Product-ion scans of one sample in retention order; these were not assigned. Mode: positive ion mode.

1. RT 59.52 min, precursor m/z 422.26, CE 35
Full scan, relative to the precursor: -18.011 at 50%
**over 30%** 172.901; 233.205; 241.194; 311.188; 337.090; 359.431; 372.909; 386.658; 391.084; 405.155

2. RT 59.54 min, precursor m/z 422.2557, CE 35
**over 30%** 285.180; 311.307; 333.199; 337.126; 355.117; 359.272; 369.332; 387.073; 391.124; 405.465

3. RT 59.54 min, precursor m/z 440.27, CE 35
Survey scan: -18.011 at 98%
**over 30%** 422.128
**5 to 30%** 211.071; 265.278; 297.236; 366.019; 369.346; 391.001; 393.997; 422.831; 431.764

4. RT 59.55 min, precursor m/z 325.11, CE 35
**over 30%** 268.171; 269.131
**5 to 30%** 307.209
**up to 5%** 212.169; 289.005

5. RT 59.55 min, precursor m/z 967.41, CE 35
**over 30%** 562.901; 624.701; 715.246; 775.337; 783.711; 895.978; 911.090
**5 to 30%** 876.062

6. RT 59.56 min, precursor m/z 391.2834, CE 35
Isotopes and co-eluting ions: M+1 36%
**over 30%** 149.114; 278.798; 280.009; 325.233; 343.197; 357.103; 361.017; 374.157; 375.111
**5 to 30%** 345.961

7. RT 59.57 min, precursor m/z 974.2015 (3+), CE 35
**over 30%** 935.318; 1887.183; 1921.760; 1964.013; 1982.481; 1998.144
**5 to 30%** 1346.056; 1948.240; 1975.528; 1998.871

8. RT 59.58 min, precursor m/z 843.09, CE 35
**over 30%** 323.592; 531.575; 783.101; 814.684

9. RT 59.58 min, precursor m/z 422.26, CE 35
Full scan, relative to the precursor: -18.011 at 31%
**over 30%** 265.117; 297.243; 337.268; 355.336; 359.038; 369.421; 385.940; 386.768; 387.918; 391.194

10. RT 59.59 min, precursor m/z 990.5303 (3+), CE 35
**over 30%** 1967.066; 1980.855; 1981.890; 1990.154
**5 to 30%** 1947.758; 1979.076; 1983.240; 1986.102; 1991.783; 1993.346

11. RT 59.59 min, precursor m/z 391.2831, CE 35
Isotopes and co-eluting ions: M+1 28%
**over 30%** 127.013; 149.039; 166.894; 279.109; 280.165; 343.014; 374.171; 375.177; 382.870
**5 to 30%** 235.247

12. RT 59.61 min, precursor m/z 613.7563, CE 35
**over 30%** 309.118; 413.092; 442.283; 482.346; 517.070; 565.703; 591.774; 595.162; 596.051; 604.902

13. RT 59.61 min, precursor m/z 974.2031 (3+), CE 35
**over 30%** 1874.714; 1927.489; 1976.187; 1982.079; 1991.736; 1994.725
**5 to 30%** 1847.563; 1932.076; 1966.878; 1989.026

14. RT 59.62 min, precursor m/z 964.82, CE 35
**over 30%** 833.583; 849.266; 905.634; 934.718
**5 to 30%** 292.051; 601.130; 719.543; 810.990; 815.082; 907.294

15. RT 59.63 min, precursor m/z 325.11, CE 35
**over 30%** 268.134
**5 to 30%** 269.228; 307.097
**up to 5%** 212.204; 288.897

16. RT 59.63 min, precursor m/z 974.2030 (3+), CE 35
**over 30%** 1980.435; 1989.528; 1992.439
**5 to 30%** 1946.984; 1955.628; 1977.312; 1984.241; 1986.943; 1990.611; 1997.529

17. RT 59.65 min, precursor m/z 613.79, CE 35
**over 30%** 595.510
**5 to 30%** 321.204; 397.294; 455.725; 500.272; 534.265; 540.842; 541.649; 546.024; 553.186

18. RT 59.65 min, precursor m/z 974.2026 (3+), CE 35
**over 30%** 1784.010; 1953.854; 1963.889; 1965.922; 1967.243; 1977.170; 1978.990; 1988.664; 1993.745; 1995.325

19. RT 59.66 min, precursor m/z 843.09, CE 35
**over 30%** 359.419; 406.338; 605.386; 728.466; 773.504; 776.828; 822.224; 825.181

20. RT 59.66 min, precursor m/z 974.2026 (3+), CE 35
**over 30%** 1760.011; 1903.070; 1915.379; 1916.776; 1926.677; 1932.020; 1972.596; 1982.414; 1996.034
**5 to 30%** 1953.370

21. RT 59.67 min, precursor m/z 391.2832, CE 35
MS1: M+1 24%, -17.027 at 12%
**over 30%** 148.954; 149.844; 166.908; 279.030; 347.338; 356.741; 375.163
**5 to 30%** 168.899; 325.021; 374.260

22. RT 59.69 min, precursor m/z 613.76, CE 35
**over 30%** 289.083; 352.039; 395.382; 457.264; 477.724; 508.455; 569.602; 580.265; 592.812; 595.406

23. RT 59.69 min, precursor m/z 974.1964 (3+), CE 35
**over 30%** 1895.374; 1940.386; 1955.359; 1972.995; 1991.833
**5 to 30%** 1926.284; 1952.028; 1964.806; 1992.679; 1994.928

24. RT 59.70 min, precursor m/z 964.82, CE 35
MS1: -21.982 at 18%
**over 30%** 863.669; 946.950
**5 to 30%** 869.099

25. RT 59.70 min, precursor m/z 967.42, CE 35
**over 30%** 504.202; 555.333; 615.682; 909.855; 949.134
**5 to 30%** 363.699

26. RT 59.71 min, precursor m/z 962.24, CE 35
**over 30%** 625.392; 636.560; 830.314; 862.304; 908.826; 922.573
**5 to 30%** 585.195; 652.722; 761.697; 910.362

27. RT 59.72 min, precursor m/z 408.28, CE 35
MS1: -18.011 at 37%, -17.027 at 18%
**over 30%** 211.091; 279.240; 359.144; 373.141; 377.121; 390.155; 391.162
**5 to 30%** 224.777; 337.419; 379.738

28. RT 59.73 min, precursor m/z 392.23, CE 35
**over 30%** 149.027; 166.978; 246.978; 260.710; 278.873; 280.019; 325.109; 343.024; 374.066; 375.158

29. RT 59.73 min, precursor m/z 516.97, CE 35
**over 30%** 146.113; 239.117; 260.877; 418.401; 448.878
**5 to 30%** 474.906; 481.331

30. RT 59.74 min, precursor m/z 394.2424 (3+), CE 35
**over 30%** 376.439; 377.393
**5 to 30%** 193.112; 198.910; 272.936; 327.083; 335.250; 341.244; 345.324; 358.899

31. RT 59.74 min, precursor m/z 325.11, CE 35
**over 30%** 268.156
**5 to 30%** 269.255
**up to 5%** 212.138; 288.906; 307.189

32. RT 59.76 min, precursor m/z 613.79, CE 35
**over 30%** 294.735; 324.855; 481.408; 523.196; 536.891; 559.413; 567.694; 594.997; 604.769
**5 to 30%** 596.084

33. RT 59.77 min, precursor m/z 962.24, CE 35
**over 30%** 356.769; 745.565; 799.160; 866.239; 876.203; 951.344

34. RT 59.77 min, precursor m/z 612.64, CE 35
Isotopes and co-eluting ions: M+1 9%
**over 30%** 388.284; 439.494; 521.890; 540.052; 594.310; 595.326; 598.959; 602.712
**5 to 30%** 400.392; 580.694

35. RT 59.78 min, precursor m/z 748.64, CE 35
**over 30%** 435.379; 652.786; 730.198
**5 to 30%** 494.327; 579.656; 585.850; 609.211; 710.509; 712.297; 734.024

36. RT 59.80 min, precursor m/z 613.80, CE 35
**over 30%** 433.195; 497.784; 595.221
**5 to 30%** 351.239; 360.128; 451.139; 457.330; 512.577; 519.125; 555.466

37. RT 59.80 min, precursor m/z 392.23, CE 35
**over 30%** 149.035; 166.957; 279.086; 280.127; 329.100; 342.697; 357.220; 374.161
**5 to 30%** 113.117; 375.225

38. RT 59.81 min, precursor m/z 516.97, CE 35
**over 30%** 333.133; 460.215; 471.187; 498.569; 499.312
**5 to 30%** 385.229; 426.111; 426.807; 464.057; 485.402

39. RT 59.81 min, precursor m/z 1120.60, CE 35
**over 30%** 487.926; 514.402; 516.058; 840.634; 950.331; 990.108
**5 to 30%** 1102.165

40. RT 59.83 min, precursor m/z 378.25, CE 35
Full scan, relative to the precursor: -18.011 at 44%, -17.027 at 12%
**over 30%** 288.957; 329.128; 360.325; 361.032
**5 to 30%** 161.008; 273.322; 311.163; 323.278; 342.780; 347.169

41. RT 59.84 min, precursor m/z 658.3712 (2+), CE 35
**over 30%** 573.315; 743.490; 896.531; 1024.472
**5 to 30%** 363.388; 372.077; 475.677; 496.426; 533.519; 935.433

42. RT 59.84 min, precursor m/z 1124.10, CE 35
**over 30%** 399.840; 880.132
**5 to 30%** 397.767; 879.422

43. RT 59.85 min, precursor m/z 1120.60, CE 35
**over 30%** 342.837; 1097.908
**5 to 30%** 1091.953

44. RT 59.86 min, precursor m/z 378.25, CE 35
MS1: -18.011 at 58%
**over 30%** 360.008; 361.131
**5 to 30%** 177.066; 289.179; 307.158; 310.962; 315.093; 329.165; 341.990; 343.042

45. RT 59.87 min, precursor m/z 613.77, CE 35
**over 30%** 364.138; 415.483; 515.741; 552.801; 559.643; 568.127; 577.527; 595.671; 596.407
**5 to 30%** 283.317

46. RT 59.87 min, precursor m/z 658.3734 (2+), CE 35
**over 30%** 573.299; 640.329; 743.486; 783.375
**5 to 30%** 533.448; 567.280; 895.382; 896.808; 935.651; 1112.741

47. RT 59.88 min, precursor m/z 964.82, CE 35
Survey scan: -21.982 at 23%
**over 30%** 648.385; 901.561; 918.752; 937.930
**5 to 30%** 515.388; 883.024

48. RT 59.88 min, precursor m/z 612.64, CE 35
**over 30%** 594.294; 595.228
**5 to 30%** 399.017; 487.235; 525.054; 533.380; 565.808; 573.964; 603.200

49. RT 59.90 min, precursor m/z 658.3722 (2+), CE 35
**over 30%** 573.460; 743.463; 896.617
**5 to 30%** 420.325; 616.013; 630.975; 640.282; 783.760; 1024.634; 1111.715

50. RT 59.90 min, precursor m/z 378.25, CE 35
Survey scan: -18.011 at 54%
**over 30%** 342.863; 360.104; 361.118
**5 to 30%** 189.036; 203.076; 217.093; 241.093; 289.048; 329.133; 368.779

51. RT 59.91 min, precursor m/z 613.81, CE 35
**over 30%** 278.984; 325.709; 432.867; 455.174; 467.396; 511.487; 573.754; 577.330; 595.020; 595.629

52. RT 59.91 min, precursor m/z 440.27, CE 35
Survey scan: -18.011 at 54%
**over 30%** 154.901; 226.991; 320.132; 361.347; 386.790; 405.252; 407.462; 422.307; 422.919
**5 to 30%** 404.238

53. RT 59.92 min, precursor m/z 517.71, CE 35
**over 30%** 455.133; 468.130; 499.260; 501.412
**5 to 30%** 168.026; 269.131; 390.348; 449.964; 470.013; 481.900

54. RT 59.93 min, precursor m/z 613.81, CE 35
**over 30%** 450.416; 485.559; 541.482; 558.924; 596.469; 597.313; 605.051
**5 to 30%** 555.344; 566.938; 594.953

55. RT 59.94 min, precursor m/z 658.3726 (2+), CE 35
**over 30%** 573.434; 743.389; 1024.579
**5 to 30%** 292.198; 641.425; 744.641; 783.573; 896.595; 897.565; 1025.656

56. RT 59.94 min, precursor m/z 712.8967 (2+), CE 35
**over 30%** 682.346; 743.507; 1133.806
**5 to 30%** 533.366; 588.299; 676.349; 677.084; 892.541; 935.607; 1339.830

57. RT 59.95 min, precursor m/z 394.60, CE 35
**over 30%** 377.246
**5 to 30%** 331.236; 332.205; 335.105; 341.076; 345.113; 358.267; 359.192; 368.671; 376.152

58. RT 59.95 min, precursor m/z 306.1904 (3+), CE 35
**over 30%** 157.054; 199.130; 210.222; 246.150; 257.004; 265.178; 270.783; 275.186; 288.177; 288.908

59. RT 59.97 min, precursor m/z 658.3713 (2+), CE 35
**over 30%** 573.296; 743.446; 1024.569
**5 to 30%** 292.165; 640.425; 744.409; 896.642; 897.660; 1025.680; 1111.521

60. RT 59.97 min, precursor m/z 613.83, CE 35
**over 30%** 484.062; 554.284; 564.153; 595.285
**5 to 30%** 346.190; 366.894; 370.844; 467.307; 565.173; 569.172

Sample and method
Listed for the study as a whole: food metagenome, blank sample
Mass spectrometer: LTQ-FT (Thermo Fisher Scientific)
Sample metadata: organism: food metagenome; food: Lactic acid bacteria beverages
Project: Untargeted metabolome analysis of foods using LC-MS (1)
